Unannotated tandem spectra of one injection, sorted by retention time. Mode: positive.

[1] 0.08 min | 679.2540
{337.1046, 524}; {338.1100, 83}; {365.1361, 1000}; {366.1401, 224}

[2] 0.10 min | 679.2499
{337.1038, 577}; {338.1079, 86}; {365.1355, 1000}; {366.1400, 221}; {367.1416, 61}

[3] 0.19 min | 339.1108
{105.0330, 299}; {163.0758, 116}; {337.1042, 1000}; {339.1108, 40}

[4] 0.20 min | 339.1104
{105.0332, 431}; {131.0013, 67}; {149.0136, 52}; {163.0750, 170}; {337.1035, 1000}; {339.1117, 54}

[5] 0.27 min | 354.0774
{104.9930, 235}; {132.9874, 770}; {136.0484, 692}; {146.0176, 303}; {172.0359, 227}; {204.0545, 181}; {216.0261, 192}; {226.0682, 258}; {244.0778, 1000}; {354.0747, 233}

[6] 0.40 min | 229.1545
{70.0665, 234}; {105.0334, 209}; {114.0541, 153}; {114.0917, 113}; {142.0864, 1000}; {149.0589, 243}; {166.0509, 107}; {167.0690, 96}; {215.0216, 77}; {229.1540, 818}

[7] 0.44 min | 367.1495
{144.0805, 638}; {156.0805, 732}; {168.0798, 318}; {170.0599, 463}; {182.0595, 296}; {184.0752, 646}; {188.0701, 360}; {202.0861, 460}; {230.0804, 1000}; {332.1129, 316}

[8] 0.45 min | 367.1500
{144.0813, 582}; {156.0811, 744}; {168.0818, 277}; {170.0598, 475}; {182.0593, 361}; {184.0753, 519}; {188.0701, 330}; {202.0854, 431}; {230.0815, 1000}; {332.1129, 261}

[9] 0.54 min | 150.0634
{77.0399, 249}; {95.0498, 280}; {105.0347, 1000}; {106.0465, 68}; {106.0640, 42}

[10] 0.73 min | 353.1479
{84.0452, 286}; {102.0563, 267}; {116.0706, 1000}; {167.0816, 346}; {189.0419, 142}; {191.0590, 314}; {195.0753, 285}; {209.0693, 411}; {219.0546, 564}; {237.0636, 490}

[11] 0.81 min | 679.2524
{337.1046, 530}; {338.1096, 127}; {365.1374, 1000}; {366.1388, 230}; {367.1378, 40}; {412.0989, 34}

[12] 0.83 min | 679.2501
{337.1048, 423}; {338.1074, 107}; {365.1361, 1000}; {366.1382, 174}

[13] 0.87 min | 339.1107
{105.0336, 314}; {157.0853, 98}; {163.0752, 193}; {215.0232, 49}; {337.1057, 1000}

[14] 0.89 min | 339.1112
{105.0329, 276}; {149.0621, 57}; {157.0823, 107}; {163.0741, 249}; {197.0087, 51}; {337.1041, 1000}

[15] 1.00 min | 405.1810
{181.0545, 77}; {199.0637, 399}; {217.0748, 1000}; {218.0794, 89}; {227.0566, 89}; {235.0852, 320}; {245.0695, 792}; {246.0744, 72}; {263.0799, 487}; {341.1653, 59}

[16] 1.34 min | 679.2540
{337.1058, 531}; {338.1110, 89}; {365.1377, 1000}; {366.1416, 224}; {367.1432, 44}

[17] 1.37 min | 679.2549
{337.1063, 505}; {338.1078, 86}; {365.1375, 1000}; {366.1397, 224}; {367.1374, 37}

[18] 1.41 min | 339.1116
{105.0348, 301}; {139.0412, 46}; {163.0781, 99}; {183.1015, 56}; {337.1058, 1000}

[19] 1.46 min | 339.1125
{105.0336, 325}; {131.0016, 54}; {163.0748, 96}; {215.0211, 45}; {337.1051, 1000}

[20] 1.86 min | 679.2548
{337.1070, 560}; {338.1096, 111}; {365.1382, 1000}; {366.1427, 194}

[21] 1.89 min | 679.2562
{337.1065, 504}; {338.1105, 116}; {365.1388, 1000}; {366.1400, 219}

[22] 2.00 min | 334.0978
{105.0337, 262}; {149.0606, 1000}; {150.0647, 111}

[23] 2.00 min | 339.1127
{105.0339, 246}; {163.0756, 240}; {179.0048, 43}; {187.0301, 39}; {219.0201, 44}; {235.0480, 44}; {337.1078, 1000}

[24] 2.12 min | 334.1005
{105.0341, 282}; {149.0606, 1000}; {150.0634, 115}

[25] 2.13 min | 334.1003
{105.0345, 273}; {106.0384, 39}; {149.0610, 1000}; {150.0644, 98}

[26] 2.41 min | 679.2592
{337.1079, 490}; {338.1124, 91}; {365.1401, 1000}; {366.1415, 161}

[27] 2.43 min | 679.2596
{337.1081, 495}; {338.1109, 122}; {365.1398, 1000}; {366.1437, 260}; {367.1481, 44}

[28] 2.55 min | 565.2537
{167.0724, 146}; {217.0909, 78}; {231.1051, 38}; {251.1286, 1000}; {252.1315, 87}; {337.1085, 252}; {338.1111, 53}; {365.1413, 62}; {383.1551, 48}; {517.1290, 56}

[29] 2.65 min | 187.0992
{67.0565, 80}; {77.0392, 61}; {79.0558, 216}; {81.0715, 282}; {91.0548, 54}; {93.0732, 103}; {95.0873, 1000}; {105.0469, 143}; {105.0716, 284}; {123.0817, 626}

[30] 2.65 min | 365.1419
{215.0259, 40}; {305.1598, 348}; {306.1628, 56}; {363.1671, 1000}; {365.1431, 349}

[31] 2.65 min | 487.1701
{209.0813, 440}; {301.0768, 1000}; {302.0812, 199}; {303.0746, 31}

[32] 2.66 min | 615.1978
{301.0768, 115}; {337.1100, 1000}; {338.1126, 202}

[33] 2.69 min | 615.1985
{301.0767, 114}; {337.1099, 1000}; {338.1132, 185}

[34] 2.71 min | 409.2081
{149.0618, 45}; {207.1383, 39}; {237.1166, 62}; {261.0704, 37}; {391.1980, 1000}; {392.2041, 102}; {407.1924, 163}

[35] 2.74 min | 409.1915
{106.0330, 42}; {107.0508, 32}; {147.1176, 36}; {207.1382, 44}; {268.0820, 58}; {391.2020, 416}; {392.2025, 39}; {407.1974, 109}; {409.1936, 1000}

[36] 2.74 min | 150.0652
{77.0401, 166}; {95.0513, 200}; {105.0361, 1000}; {106.0395, 41}

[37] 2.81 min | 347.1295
{138.0566, 329}; {198.0934, 327}; {226.0889, 595}; {241.1011, 1000}; {259.1105, 338}; {284.0983, 365}; {287.1077, 712}; {301.1215, 489}; {319.1331, 393}; {347.1292, 629}

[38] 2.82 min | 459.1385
{175.1226, 173}; {182.0518, 948}; {183.0538, 66}; {184.0509, 64}; {208.0318, 1000}; {209.0338, 64}; {210.0316, 39}; {284.1692, 37}; {327.0917, 384}; {328.0982, 89}

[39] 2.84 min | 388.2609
{87.0454, 45}; {89.0616, 1000}; {90.0632, 41}; {107.0698, 31}; {133.0880, 739}; {134.0901, 45}; {177.1155, 259}; {327.2046, 53}; {371.2331, 136}

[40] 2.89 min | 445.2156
{159.1195, 107}; {175.0783, 112}; {187.1149, 166}; {193.0892, 335}; {199.1151, 136}; {211.1151, 135}; {229.1254, 118}; {247.1383, 244}; {265.1477, 1000}; {266.1523, 164}

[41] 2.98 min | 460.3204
{133.0872, 262}; {213.0462, 219}; {229.0783, 157}; {231.0580, 355}; {247.0892, 259}; {249.0694, 552}; {287.0860, 304}; {305.0966, 1000}; {440.1851, 200}; {458.1968, 242}

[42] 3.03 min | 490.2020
{133.1036, 130}; {145.1031, 183}; {147.1190, 141}; {157.1041, 276}; {159.1203, 235}; {199.1522, 348}; {253.1995, 1000}; {254.2025, 209}; {271.2111, 584}; {351.1729, 115}

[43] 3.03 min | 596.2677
{126.0240, 323}; {227.1478, 194}; {281.1412, 190}; {283.1566, 211}; {319.2468, 321}; {337.1094, 196}; {337.2585, 748}; {338.2651, 207}; {462.2769, 1000}; {463.2795, 316}

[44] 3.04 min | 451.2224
{153.0945, 58}; {217.0771, 58}; {233.0852, 64}; {239.1483, 60}; {261.1170, 65}; {265.1461, 102}; {393.2168, 176}; {448.3006, 138}; {449.2943, 58}; {451.2227, 1000}

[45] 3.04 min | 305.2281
{98.0969, 186}; {99.0458, 71}; {107.0862, 57}; {119.0880, 61}; {139.0403, 49}; {154.9371, 65}; {156.1416, 1000}; {217.0769, 52}; {249.0661, 49}; {305.2272, 77}

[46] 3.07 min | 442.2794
{110.0717, 77}; {131.0892, 24}; {156.0799, 119}; {217.0777, 39}; {235.0927, 34}; {267.1633, 57}; {396.2729, 212}; {397.2694, 35}; {398.2829, 29}; {442.2789, 1000}

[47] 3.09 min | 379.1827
{133.0682, 72}; {137.0623, 207}; {149.0597, 73}; {161.0637, 185}; {161.1009, 75}; {163.0785, 1000}; {167.0721, 537}; {181.0905, 144}; {189.0938, 229}; {193.0897, 549}

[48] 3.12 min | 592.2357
{126.0245, 1000}; {333.2274, 549}; {335.2418, 472}; {351.2379, 708}; {353.2538, 292}; {458.2438, 186}; {460.2614, 255}; {476.2552, 345}; {478.2724, 267}; {494.2686, 202}

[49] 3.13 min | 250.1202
{128.0645, 508}; {129.0718, 861}; {131.0880, 485}; {141.0722, 541}; {144.0592, 521}; {157.0674, 683}; {159.0835, 1000}; {170.0756, 638}; {203.0741, 546}; {204.0813, 546}

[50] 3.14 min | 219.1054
{115.0564, 327}; {128.0656, 327}; {129.0724, 625}; {131.0877, 295}; {141.0721, 571}; {157.0674, 344}; {158.0759, 499}; {174.0706, 1000}; {186.0714, 293}; {189.0936, 316}

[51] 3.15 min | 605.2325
{167.0726, 119}; {249.1155, 144}; {250.1197, 48}; {291.1225, 31}; {365.1422, 64}; {445.1905, 71}; {446.1949, 23}; {495.1600, 23}; {590.2108, 29}; {605.2319, 1000}

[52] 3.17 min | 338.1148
{151.1134, 288}; {181.0945, 292}; {232.0772, 341}; {234.0958, 326}; {321.1715, 318}; {338.1197, 1000}

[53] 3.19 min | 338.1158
{117.0731, 353}; {320.1903, 358}; {321.1725, 573}; {338.1164, 1000}

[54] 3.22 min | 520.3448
{87.0477, 45}; {89.0621, 763}; {133.0891, 1000}; {134.0931, 74}; {177.1162, 395}; {221.1450, 54}; {265.1116, 60}; {337.1157, 75}; {503.3174, 162}; {504.3258, 46}

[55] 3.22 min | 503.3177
{89.0618, 984}; {133.0890, 1000}; {134.0923, 85}; {175.1045, 83}; {177.1174, 190}; {261.1143, 83}; {265.1087, 107}; {265.1467, 88}; {501.2934, 97}; {501.3225, 84}

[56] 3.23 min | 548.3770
{126.0239, 194}; {233.0825, 107}; {251.1850, 113}; {307.1581, 203}; {323.1560, 99}; {337.1122, 1000}; {338.1166, 181}; {351.2447, 104}; {458.2484, 147}; {476.2553, 190}

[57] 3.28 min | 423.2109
{151.0785, 80}; {161.0625, 112}; {163.0769, 145}; {167.0743, 1000}; {168.0779, 124}; {180.9926, 125}; {187.0794, 72}; {193.0904, 88}; {249.1187, 421}; {423.2082, 192}

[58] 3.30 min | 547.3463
{89.0620, 842}; {133.0889, 1000}; {177.1156, 286}; {227.1489, 100}; {319.2502, 107}; {333.2302, 121}; {337.1123, 458}; {337.2603, 225}; {412.2954, 254}; {413.2987, 103}

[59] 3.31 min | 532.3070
{126.0250, 614}; {208.0681, 292}; {227.1490, 238}; {317.2333, 343}; {335.2448, 957}; {336.2480, 340}; {353.2545, 378}; {460.2625, 1000}; {461.2655, 287}; {478.2733, 464}

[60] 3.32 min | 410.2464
{133.1050, 146}; {145.1044, 150}; {147.1206, 216}; {157.1051, 281}; {159.1211, 430}; {171.1216, 140}; {229.1640, 185}; {253.2011, 1000}; {254.2048, 190}; {271.2123, 708}

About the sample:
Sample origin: Homo sapiens
Mass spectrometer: maXis
Preparation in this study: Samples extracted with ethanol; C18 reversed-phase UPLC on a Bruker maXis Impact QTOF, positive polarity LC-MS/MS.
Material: feces
Method: C18 RP-UPLC maXis Impact positive mode
Clinical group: healthy late preterm infant
